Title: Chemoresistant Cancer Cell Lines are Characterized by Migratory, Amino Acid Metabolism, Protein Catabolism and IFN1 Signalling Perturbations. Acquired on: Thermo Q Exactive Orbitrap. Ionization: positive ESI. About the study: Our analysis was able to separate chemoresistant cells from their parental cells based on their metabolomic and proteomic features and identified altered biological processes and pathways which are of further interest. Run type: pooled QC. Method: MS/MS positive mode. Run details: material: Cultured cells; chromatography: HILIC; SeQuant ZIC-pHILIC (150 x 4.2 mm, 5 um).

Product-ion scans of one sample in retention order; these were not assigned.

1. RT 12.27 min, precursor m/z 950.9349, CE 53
- Big peaks, > 20 %: 441.1610 580.4785 755.3134 911.0971

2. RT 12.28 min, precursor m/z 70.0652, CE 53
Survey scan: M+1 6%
- Big peaks, > 20 %: 70.0652
- Small peaks, ≤ 5 %: 68.0496

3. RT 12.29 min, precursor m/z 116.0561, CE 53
- Big peaks, > 20 %: 70.0652
- Small peaks, ≤ 5 %: 71.0685

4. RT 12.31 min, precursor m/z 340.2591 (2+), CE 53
- Big peaks, > 20 %: 70.0652 100.1122 227.1753 277.2292
- Mid-size peaks, 5–20 %: 55.0544 83.0856 101.1156 111.0444 116.0707 182.1541 209.1649 210.1487 211.1519 213.6795 227.6772 228.1786 276.7272 277.7307 331.7543 343.3068 344.3090 453.3627
- Small peaks, ≤ 5 %: 83.0494 128.0710 183.1576 210.1682 332.2570 341.7628

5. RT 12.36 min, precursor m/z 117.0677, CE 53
- Big peaks, > 20 %: 70.0652
- Mid-size peaks, 5–20 %: 71.0685
- Small peaks, ≤ 5 %: 72.0808

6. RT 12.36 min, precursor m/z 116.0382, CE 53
- Big peaks, > 20 %: 70.0652
- Small peaks, ≤ 5 %: 71.0685

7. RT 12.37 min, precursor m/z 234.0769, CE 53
- Big peaks, > 20 %: 62.9292 187.8829 210.8988
- Mid-size peaks, 5–20 %: 169.8718 192.8877
- Small peaks, ≤ 5 %: 70.0652 116.0707 121.9662 144.9929 151.8612 197.8789 211.9023 234.0768

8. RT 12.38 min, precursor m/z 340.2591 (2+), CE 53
- Big peaks, > 20 %: 100.1122 182.1539 209.1648 210.1489 213.1780 227.1754 276.7277 277.2293 340.2594 343.3065 452.3589
- Mid-size peaks, 5–20 %: 55.0544 82.0652 83.0856 100.0759 101.1155 110.0602 111.0441 117.1388 128.0707 163.6437 211.1519 227.6770 326.2802 331.2542 331.7553 344.3098 453.3550

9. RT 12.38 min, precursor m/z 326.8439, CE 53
- Big peaks, > 20 %: 212.0950
- Mid-size peaks, 5–20 %: 58.0653 213.0981 280.8116 303.8275
- Small peaks, ≤ 5 %: 62.9292 64.9274 72.0808 90.0915 189.8811 326.8437

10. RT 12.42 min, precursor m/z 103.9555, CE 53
- Big peaks, > 20 %: 62.9292
- Small peaks, ≤ 5 %: 58.0654 103.9556

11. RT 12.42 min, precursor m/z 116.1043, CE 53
- Big peaks, > 20 %: 70.0652
- Mid-size peaks, 5–20 %: 71.0685

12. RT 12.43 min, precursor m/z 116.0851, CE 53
- Big peaks, > 20 %: 70.0652
- Small peaks, ≤ 5 %: 71.0685

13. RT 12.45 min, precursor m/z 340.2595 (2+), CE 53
- Big peaks, > 20 %: 100.1123 182.1540 209.1648 210.1490 213.1781 227.1753 276.7278 277.2293 340.2594 343.3065 452.3600
- Mid-size peaks, 5–20 %: 55.0545 70.0653 82.0652 83.0493 83.0856 100.0758 110.0600 111.0443 128.0706 163.6439 211.1521 228.1594 326.2796 331.2540 331.7558 344.3104 453.3578

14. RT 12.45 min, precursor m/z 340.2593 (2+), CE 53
- Big peaks, > 20 %: 100.1123 182.1541 209.1649 210.1490 227.1753 276.7278 277.2296 340.2594 343.3064
- Mid-size peaks, 5–20 %: 55.0545 70.0652 82.0653 83.0492 83.0856 100.0758 110.0602 111.0442 116.0706 128.0705 163.6438 211.1523 213.1781 326.2795 331.2544 331.7578 344.3098 452.3593 453.3557

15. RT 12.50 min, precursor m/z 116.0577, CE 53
- Big peaks, > 20 %: 70.0652
- Mid-size peaks, 5–20 %: 71.0686

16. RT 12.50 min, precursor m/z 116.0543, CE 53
- Big peaks, > 20 %: 70.0652
- Small peaks, ≤ 5 %: 71.0685

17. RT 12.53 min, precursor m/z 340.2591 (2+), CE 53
- Big peaks, > 20 %: 100.1122 209.1648 227.1753 277.2291
- Mid-size peaks, 5–20 %: 55.0545 70.0652 83.0855 101.1155 116.0707 182.1538 210.1488 211.1526 213.6794 228.1784 277.7308 343.3056 344.3091 453.3631
- Small peaks, ≤ 5 %: 82.0652 111.0440 128.0706 183.1574 210.1684 213.1779 227.6768 276.7279 331.7560 332.2583

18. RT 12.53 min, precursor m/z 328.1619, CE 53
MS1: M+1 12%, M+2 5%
- Big peaks, > 20 %: 212.0951
- Mid-size peaks, 5–20 %: 58.0653 64.9274 213.0983 214.0901 280.8118 303.8278
- Small peaks, ≤ 5 %: 62.9292 70.0652 72.0808 90.0915 189.8811 191.8793 305.8256

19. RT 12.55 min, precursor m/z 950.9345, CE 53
- Big peaks, > 20 %: 428.8532 439.5171 516.1073 674.9454 755.3176 756.3273 875.3445 905.6820 934.4757

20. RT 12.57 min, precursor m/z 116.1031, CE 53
- Big peaks, > 20 %: 70.0652
- Mid-size peaks, 5–20 %: 71.0685

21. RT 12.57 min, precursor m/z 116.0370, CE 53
- Big peaks, > 20 %: 70.0652
- Mid-size peaks, 5–20 %: 71.0685

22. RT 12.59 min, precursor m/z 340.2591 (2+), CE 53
- Big peaks, > 20 %: 100.1123 182.1540 209.1648 210.1490 213.1780 227.1754 276.7277 277.2296 331.2541 340.2593 343.3064 452.3602
- Mid-size peaks, 5–20 %: 55.0545 82.0652 83.0493 83.0856 110.0601 111.0443 128.0706 154.1229 163.6438 211.1521 226.1914 228.1592 326.2805 331.7552 344.3093 453.3488

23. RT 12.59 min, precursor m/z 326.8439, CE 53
- Big peaks, > 20 %: 212.0951 303.8277
- Mid-size peaks, 5–20 %: 58.0653 62.9292 64.9274 189.8810 213.0983 280.8117 326.8436
- Small peaks, ≤ 5 %: 70.0652 72.0809 90.0915 191.8792 212.8969

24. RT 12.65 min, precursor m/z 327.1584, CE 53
- Big peaks, > 20 %: 64.9274 212.0952 280.8118 303.8279
- Mid-size peaks, 5–20 %: 58.0653 62.9292 189.8811 191.8793 212.8970 213.0985
- Small peaks, ≤ 5 %: 70.0652 72.0808 90.0916 98.9844 123.0115 214.8951 262.8007 285.8163

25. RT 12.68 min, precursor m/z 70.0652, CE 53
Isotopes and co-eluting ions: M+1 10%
- Big peaks, > 20 %: 70.0652
- Small peaks, ≤ 5 %: 68.0496

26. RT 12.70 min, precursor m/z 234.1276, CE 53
- Big peaks, > 20 %: 62.9292 187.8829 210.8989
- Mid-size peaks, 5–20 %: 70.0652 144.9930 169.8719 189.8810 192.8877 212.8971
- Small peaks, ≤ 5 %: 128.0707 151.8615 174.0761 197.8786 211.9023

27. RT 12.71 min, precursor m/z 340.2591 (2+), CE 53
- Big peaks, > 20 %: 55.0545 100.1123 182.1540 209.1649 210.1489 213.1779 227.1755 276.7278 277.2292 340.2593 343.3064 452.3595
- Mid-size peaks, 5–20 %: 82.0653 83.0492 83.0856 110.0602 111.0442 117.1387 128.0708 163.6437 211.1521 226.1914 227.6769 277.7317 326.2807 331.2537 344.3097 453.3551

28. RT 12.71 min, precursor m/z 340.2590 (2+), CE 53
- Big peaks, > 20 %: 83.0856 100.1122 182.1539 209.1647 210.1489 213.1780 227.1752 276.7277 277.2294 340.2593 343.3064 452.3594
- Mid-size peaks, 5–20 %: 55.0545 82.0651 101.1155 110.0601 111.0442 128.0707 163.6440 211.1522 213.6799 226.1913 228.1594 326.2796 331.2537 331.7560 344.3096 453.3539

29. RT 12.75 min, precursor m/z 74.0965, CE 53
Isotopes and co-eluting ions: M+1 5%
- Big peaks, > 20 %: 74.0965

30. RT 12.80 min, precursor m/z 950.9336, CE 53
- Big peaks, > 20 %: 441.1625 642.2432 755.3181 826.3253 872.3292 911.1068 921.8547 922.2374 928.7805 948.3857

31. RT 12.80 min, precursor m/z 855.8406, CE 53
- Big peaks, > 20 %: 423.5516 478.0637 514.5369 659.8542 660.3564 846.9473

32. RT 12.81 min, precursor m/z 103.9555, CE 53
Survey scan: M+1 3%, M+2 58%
- Big peaks, > 20 %: 62.9292
- Mid-size peaks, 5–20 %: 58.0653
- Small peaks, ≤ 5 %: 60.0810 86.0602 103.9560

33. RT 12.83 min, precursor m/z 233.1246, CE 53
- Big peaks, > 20 %: 62.9292 187.8829 210.8988
- Mid-size peaks, 5–20 %: 169.8718 192.8876
- Small peaks, ≤ 5 %: 121.9663 144.9931 151.8615 197.8788 233.1241

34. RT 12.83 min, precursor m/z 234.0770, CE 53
- Big peaks, > 20 %: 62.9292 187.8829 210.8988
- Mid-size peaks, 5–20 %: 169.8718 192.8876
- Small peaks, ≤ 5 %: 144.9928 151.8616 197.8784 211.9022 234.0765

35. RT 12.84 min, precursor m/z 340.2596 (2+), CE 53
- Big peaks, > 20 %: 83.0856 100.1122 182.1541 209.1648 210.1490 213.1780 227.1752 276.7278 277.2295 340.2594 343.3065 452.3593
- Mid-size peaks, 5–20 %: 55.0545 82.0653 100.0758 101.1155 110.0602 111.0442 128.0706 141.1146 154.1228 163.6438 213.6801 326.2801 331.2539 331.7550 344.3104 453.3538

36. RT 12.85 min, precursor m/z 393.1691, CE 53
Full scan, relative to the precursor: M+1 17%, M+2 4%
- Big peaks, > 20 %: 212.0951
- Mid-size peaks, 5–20 %: 58.0653 213.0983 214.0900
- Small peaks, ≤ 5 %: 72.0809 74.0965 90.0915 123.0112

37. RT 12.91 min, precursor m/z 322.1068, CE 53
- Big peaks, > 20 %: 62.9292 187.8829 210.8988 276.8153 299.8311
- Mid-size peaks, 5–20 %: 90.0373 176.0376 233.9145 258.8042 281.8195
- Small peaks, ≤ 5 %: 84.0444 121.9661 130.0500 169.8716 193.0643 240.7934 300.8347

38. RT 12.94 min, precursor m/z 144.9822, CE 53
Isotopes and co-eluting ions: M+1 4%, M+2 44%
- Big peaks, > 20 %: 62.9292 121.9663 144.9822
- Mid-size peaks, 5–20 %: 103.9556
- Small peaks, ≤ 5 %: 58.0653 80.9395 87.0442 100.0758 122.9700

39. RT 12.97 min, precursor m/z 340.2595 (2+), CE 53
- Big peaks, > 20 %: 83.0856 100.1122 182.1541 209.1649 210.1490 213.1780 227.1752 276.7277 277.2292 331.2542 340.2594 343.3063 452.3598
- Mid-size peaks, 5–20 %: 55.0545 82.0653 83.0492 100.0757 110.0601 111.0442 117.1386 128.0707 163.6439 211.1525 213.6796 326.2805 331.7557 344.3101 453.3535

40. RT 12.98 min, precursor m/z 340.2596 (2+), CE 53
- Big peaks, > 20 %: 100.1122 182.1539 209.1650 210.1490 213.1778 227.1752 276.7277 277.2293 340.2594 343.3065 452.3595
- Mid-size peaks, 5–20 %: 55.0544 82.0652 83.0856 100.0758 101.1154 110.0602 111.0441 128.0706 163.6438 211.1522 213.6797 277.7311 326.2803 331.2541 331.7552 344.3092 453.3559

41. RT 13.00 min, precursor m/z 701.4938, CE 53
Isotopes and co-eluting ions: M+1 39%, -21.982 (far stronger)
- Big peaks, > 20 %: 701.4930
- Mid-size peaks, 5–20 %: 77.9440 184.0737
- Small peaks, ≤ 5 %: 72.0808 198.9744 204.0628 212.0952

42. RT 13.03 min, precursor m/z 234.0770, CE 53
- Big peaks, > 20 %: 62.9292 187.8828 210.8987
- Mid-size peaks, 5–20 %: 169.8718 192.8874
- Small peaks, ≤ 5 %: 144.9928 151.8613 197.8786 211.9022 234.0770

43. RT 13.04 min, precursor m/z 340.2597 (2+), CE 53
- Big peaks, > 20 %: 83.0856 100.1122 182.1539 210.1490 227.1752 276.7276 277.2291 340.2592 343.3062 452.3594
- Mid-size peaks, 5–20 %: 82.0652 83.0492 101.1155 110.0601 111.0442 128.0706 163.6437 209.1647 211.1523 213.1779 213.6796 227.6769 277.7307 326.2793 331.2538 331.7554 344.3097 453.3600

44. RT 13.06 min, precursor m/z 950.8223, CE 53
- Big peaks, > 20 %: 427.2053 441.1631 442.1617 482.3116 510.1847 663.8596 702.7599 754.2585 755.3201 756.3270 846.9523 874.3301 905.6782 911.1059 925.4768 934.1085 934.3849

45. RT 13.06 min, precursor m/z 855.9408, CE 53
- Big peaks, > 20 %: 659.8521 660.8618 795.8315 847.4559

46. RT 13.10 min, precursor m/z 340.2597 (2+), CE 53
- Big peaks, > 20 %: 83.0857 100.1122 182.1539 209.1648 210.1489 213.1778 227.1752 276.7278 277.2292 340.2592 343.3066 452.3590
- Mid-size peaks, 5–20 %: 55.0545 82.0651 83.0493 100.0760 110.0601 111.0441 128.0705 163.6437 199.1804 213.6793 228.1594 326.2804 331.2543 331.7560 344.3096 453.3514

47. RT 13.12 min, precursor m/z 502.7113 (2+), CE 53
- Big peaks, > 20 %: 187.8830 189.8807 210.8989 212.0942 212.8969 233.9148 234.0766 367.7453 390.7613 456.6772 479.6955 502.7108
- Mid-size peaks, 5–20 %: 70.0653 72.0806 104.1071 144.9824 144.9930 169.8725 234.0985 235.9121 278.8130 290.2083 365.7484 413.7752 456.3479 461.6884 640.3931 761.8628

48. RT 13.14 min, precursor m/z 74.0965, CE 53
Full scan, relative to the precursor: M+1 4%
- Big peaks, > 20 %: 74.0965

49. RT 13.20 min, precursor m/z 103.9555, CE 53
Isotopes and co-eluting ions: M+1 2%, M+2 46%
- Big peaks, > 20 %: 62.9292
- Mid-size peaks, 5–20 %: 58.0654
- Small peaks, ≤ 5 %: 60.0810 86.0601

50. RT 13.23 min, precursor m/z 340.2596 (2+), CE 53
- Big peaks, > 20 %: 100.1122 182.1540 209.1649 210.1489 213.1780 227.1754 276.7277 277.2296 331.2542 340.2594 343.3064 452.3592
- Mid-size peaks, 5–20 %: 55.0544 82.0652 83.0491 83.0856 101.1156 110.0603 111.0442 128.0707 163.6439 211.1520 213.6793 277.7304 326.2794 331.7546 344.3098 453.3594

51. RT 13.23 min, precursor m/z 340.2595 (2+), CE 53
- Big peaks, > 20 %: 83.0856 100.1122 182.1539 209.1649 210.1490 213.1781 227.1752 276.7278 277.2294 340.2593 343.3064 452.3597
- Mid-size peaks, 5–20 %: 55.0545 82.0652 101.1155 110.0601 111.0443 128.0706 163.6435 211.1524 213.6798 228.1589 277.7304 326.2810 331.2542 331.7556 344.3103 453.3558
